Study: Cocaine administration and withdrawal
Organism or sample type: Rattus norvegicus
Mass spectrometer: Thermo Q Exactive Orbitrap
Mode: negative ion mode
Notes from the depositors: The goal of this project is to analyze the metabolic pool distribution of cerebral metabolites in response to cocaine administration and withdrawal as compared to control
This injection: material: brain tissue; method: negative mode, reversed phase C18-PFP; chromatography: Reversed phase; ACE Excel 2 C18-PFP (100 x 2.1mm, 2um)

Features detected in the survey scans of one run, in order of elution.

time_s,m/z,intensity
358,694.6,8.1e3
358,922.6,7.8e3
358,451.4,7.7e3
358,507.5,6.2e3
358,770.0,5.8e3
358,880.6,5.3e3
359,916.7,1.9e4
359,929.1,1.4e4
359,690.9,1.3e4
359,920.1,9.3e3
359,991.4,9.0e3
359,183.3,7.4e3
359,706.7,7.1e3
359,763.7,6.2e3
359,708.8,6.1e3
359,665.9,2.0e4
359,953.1,1.4e4
359,915.2,1.2e4
359,635.7,1.1e4
359,435.5,1.1e4
359,604.6,1.1e4
359,429.0,9.3e3
359,770.8,8.2e3
359,821.7,7.8e3
359,364.5,7.1e3
359,684.6,6.2e3
359,695.7,5.9e3
359,792.6,5.8e3
360,901.2,3.7e4
360,355.3,3.2e4
360,621.7,2.0e4
360,311.4,1.6e4
360,976.4,1.3e4
360,452.4,1.3e4
360,973.0,9.9e3
360,986.8,9.8e3
360,357.4,9.6e3
360,839.6,9.1e3
360,681.8,8.7e3
360,241.3,8.0e3
360,679.7,7.8e3
360,741.7,7.4e3
360,478.4,6.8e3
360,682.9,6.6e3
360,730.8,6.3e3
360,574.7,5.4e3
360,549.6,5.2e3
360,566.3,2.4e4
360,931.2,1.7e4
360,603.9,1.1e4
360,657.8,1.0e4
360,169.1,9.7e3
360,998.5,6.8e3
360,498.4,6.8e3
360,123.0,5.9e3
361,352.2,3.5e4
361,664.9,2.8e4
361,795.2,1.2e4
361,675.6,1.1e4
361,519.6,1.1e4
361,898.1,3.1e4
361,782.0,1.8e4
361,796.5,1.4e4
361,992.4,1.3e4
361,975.7,9.5e3
361,644.9,8.7e3
361,826.5,8.0e3
361,685.8,7.8e3
361,694.5,7.7e3
361,669.6,7.5e3
361,743.6,7.4e3
361,437.5,7.1e3
361,556.4,6.2e3
361,310.4,5.3e3
361,662.7,2.6e4
361,959.5,1.9e4
361,913.3,1.7e4
361,667.2,1.3e4
361,360.4,9.8e3
361,584.2,8.4e3
361,939.1,8.1e3
361,677.5,7.2e3
361,151.1,6.5e3
361,696.6,6.4e3
361,739.8,5.7e3
361,249.2,5.6e3
362,869.3,1.8e4
362,674.7,1.8e4
362,955.9,1.7e4
362,963.6,1.3e4
362,773.6,1.2e4
362,879.4,1.1e4
362,824.3,9.4e3
362,829.7,6.8e3
362,786.8,6.1e3
362,990.1,1.6e4
362,970.0,1.2e4
362,986.0,9.9e3
362,730.5,9.7e3
362,639.8,9.3e3
362,85.0,8.8e3
362,327.3,8.3e3
362,732.6,8.0e3
362,918.5,7.4e3
362,479.5,6.2e3
363,897.1,3.5e4
363,863.8,2.6e4
363,954.5,1.9e4
363,309.4,1.8e4
363,807.6,1.1e4
363,973.9,1.0e4
363,740.7,6.6e3
363,356.9,6.4e3
363,947.0,5.7e3
363,884.5,2.7e4
363,325.4,2.7e4
363,396.5,2.2e4
363,994.0,2.0e4
363,944.3,2.0e4
363,932.0,1.8e4
363,692.5,1.5e4
363,943.3,1.5e4
363,823.6,1.4e4
363,838.6,1.3e4
363,622.6,1.2e4
363,853.6,9.9e3
363,691.8,9.9e3
363,986.5,8.8e3
363,381.5,8.1e3
363,708.5,5.7e3
363,798.5,5.6e3
364,957.5,3.6e4
364,391.9,1.4e4
364,343.3,8.9e3
364,597.4,8.0e3
364,129.0,1.6e4
364,993.1,1.2e4
364,994.5,1.2e4
364,882.0,1.0e4
364,974.7,9.2e3
364,906.2,9.2e3
364,762.7,8.9e3
364,448.4,8.7e3
364,667.5,8.0e3
364,624.5,7.6e3
364,431.4,6.3e3
364,348.4,5.7e3
364,400.6,5.6e3
365,960.8,1.2e4
365,972.1,1.2e4
365,384.6,9.0e3
365,261.2,6.7e3
365,947.3,5.4e3
365,173.0,1.6e4
365,267.3,1.3e4
365,227.2,1.2e4
365,414.9,1.2e4
365,527.4,1.1e4
365,865.3,9.0e3
365,535.6,8.7e3
365,775.7,8.5e3
365,250.3,7.0e3
365,819.8,6.6e3
365,705.7,6.0e3
365,594.0,5.8e3
365,351.4,1.6e4
365,993.6,1.2e4
365,977.7,9.5e3
365,881.1,7.7e3
365,183.1,7.6e3
365,949.4,7.2e3
365,668.6,7.1e3
365,824.5,5.7e3
366,953.6,1.9e4
366,352.5,1.2e4
366,731.6,1.2e4
366,927.6,1.2e4
366,596.7,1.1e4
366,625.0,1.1e4
366,650.7,1.1e4
366,813.7,9.0e3
366,784.4,8.4e3
366,676.7,7.5e3
366,617.6,6.9e3
366,998.0,6.3e3
366,600.6,6.2e3
366,948.3,6.2e3
366,809.8,3.2e4
366,303.3,1.7e4
366,595.3,7.9e3
366,523.5,6.5e3
366,842.5,5.7e3
366,800.4,5.2e3
367,717.6,3.1e4
367,915.8,2.4e4
367,622.9,2.0e4
367,835.5,1.8e4
367,871.5,1.8e4
367,845.7,1.6e4
367,953.0,1.5e4
367,822.5,1.4e4
367,892.2,1.4e4
367,844.6,1.1e4
367,636.6,1.0e4
367,932.6,9.3e3
367,743.6,7.5e3
367,465.5,6.6e3
367,819.1,6.3e3
367,815.6,6.3e3
367,997.0,6.1e3
367,616.7,5.6e3
367,928.3,1.9e4
367,639.2,1.8e4
367,405.5,1.7e4
367,838.7,1.3e4
367,790.7,1.2e4
367,970.2,1.2e4
367,945.0,1.1e4
367,989.6,9.4e3
367,792.6,7.8e3
367,280.7,7.1e3
367,950.1,7.0e3
367,745.7,6.1e3
367,477.4,5.7e3
368,852.6,1.7e4
368,967.0,1.6e4
368,919.1,1.6e4
368,909.2,1.5e4
368,907.5,1.0e4
368,995.0,9.7e3
368,964.8,8.3e3
368,828.9,7.5e3
368,702.7,7.2e3
368,419.4,6.5e3
368,757.9,6.0e3
368,583.7,5.5e3
368,910.3,3.0e4
368,868.5,1.9e4
368,728.7,1.5e4
368,638.8,1.4e4
368,907.0,1.2e4
368,837.7,1.1e4
368,991.9,9.9e3
368,881.5,9.6e3
368,963.2,8.3e3
368,667.5,8.2e3
368,795.5,8.1e3
368,375.4,6.0e3
368,720.6,5.9e3
368,958.0,3.3e4
368,894.2,2.5e4
368,916.4,2.0e4
368,870.3,1.9e4
368,936.3,1.7e4
368,938.5,1.6e4
368,918.4,1.6e4
368,982.1,1.5e4
368,923.1,1.3e4
368,977.3,1.1e4
368,965.2,1.1e4
368,423.5,1.1e4
368,714.6,9.7e3
368,946.2,9.3e3
368,818.6,8.7e3
368,228.7,8.4e3
368,776.8,7.8e3
368,797.9,6.4e3
368,429.3,5.9e3
368,975.9,5.7e3
369,809.6,2.6e4
369,885.4,2.3e4
369,952.4,2.0e4
369,422.2,1.4e4
369,853.5,1.2e4
369,830.7,1.2e4
369,393.6,1.2e4
369,975.2,1.1e4
369,394.3,9.4e3
369,805.3,8.6e3
369,322.4,6.4e3
369,750.8,5.7e3
369,374.4,5.3e3
369,688.7,1.7e4
369,392.6,1.7e4
369,905.3,1.4e4
369,929.8,1.4e4
369,931.7,1.2e4
369,855.6,1.1e4
369,709.1,1.0e4
369,946.8,9.9e3
369,379.2,7.6e3
369,308.4,7.6e3
369,406.4,7.6e3
369,705.9,5.3e3
370,393.1,2.0e4
370,796.6,1.3e4
370,821.9,1.2e4
370,774.6,9.4e3
370,964.6,9.3e3
370,987.7,9.1e3
370,640.0,8.0e3
370,744.6,7.8e3
370,791.7,7.4e3
370,770.8,6.2e3
370,327.3,5.8e3
370,991.3,5.3e3
370,679.4,5.3e3
370,910.0,2.8e4
370,935.9,2.3e4
370,993.8,1.2e4
370,988.7,1.2e4
370,871.3,1.0e4
370,974.8,8.3e3
370,973.8,8.0e3
370,698.5,7.7e3
370,814.8,5.7e3
370,137.0,5.4e3
371,687.6,2.7e4
371,958.9,2.5e4
371,856.6,2.1e4
371,624.4,5.5e3
371,441.4,1.8e4
371,481.3,1.5e4
371,981.6,1.3e4
371,947.8,1.0e4
371,939.9,9.6e3
371,933.3,8.7e3
371,369.4,7.2e3
371,596.4,7.2e3
371,841.9,6.3e3
371,949.6,6.2e3
371,754.8,5.7e3
372,878.3,3.2e4
372,425.4,1.8e4
372,908.5,1.0e4
372,693.4,9.2e3
372,827.6,8.1e3
372,523.3,7.6e3
372,839.7,6.4e3
372,886.4,3.7e4
372,959.4,2.8e4
372,936.5,1.5e4
372,931.3,1.3e4
372,692.7,1.2e4
372,773.5,9.9e3
372,758.6,8.5e3
372,881.9,8.3e3
372,716.7,8.0e3
372,922.2,7.3e3
372,415.2,7.1e3
372,595.5,5.8e3
373,956.6,3.4e4
373,859.5,1.8e4
373,934.0,1.6e4
373,715.7,1.1e4
373,946.0,9.7e3
373,935.3,9.5e3
373,994.9,6.3e3
373,806.9,6.1e3
373,752.7,5.7e3
373,818.2,5.6e3
373,398.8,2.8e4
373,916.1,2.2e4
373,355.0,1.9e4
373,982.7,1.6e4
373,869.4,1.5e4
373,993.0,1.4e4
373,882.8,1.1e4
373,797.2,1.0e4
373,821.3,9.1e3
373,392.2,7.9e3
373,880.6,7.5e3
373,921.4,7.0e3
373,399.6,6.5e3
373,812.7,1.8e4
373,115.0,1.8e4
373,904.4,1.8e4
373,912.4,1.6e4
373,925.3,1.4e4
373,938.2,1.3e4
373,939.3,1.3e4
373,372.7,1.3e4
373,918.7,1.3e4
373,631.9,9.8e3
373,826.6,9.4e3
373,992.6,9.3e3
373,950.2,7.3e3
373,639.8,7.2e3
373,713.7,6.5e3
373,678.6,6.3e3
373,625.6,6.0e3
373,782.6,5.4e3
374,852.3,1.4e4
374,929.3,1.2e4
374,791.9,9.5e3
374,699.7,9.2e3
374,923.2,6.6e3
374,979.2,2.7e4
374,981.0,2.4e4
374,945.5,1.4e4
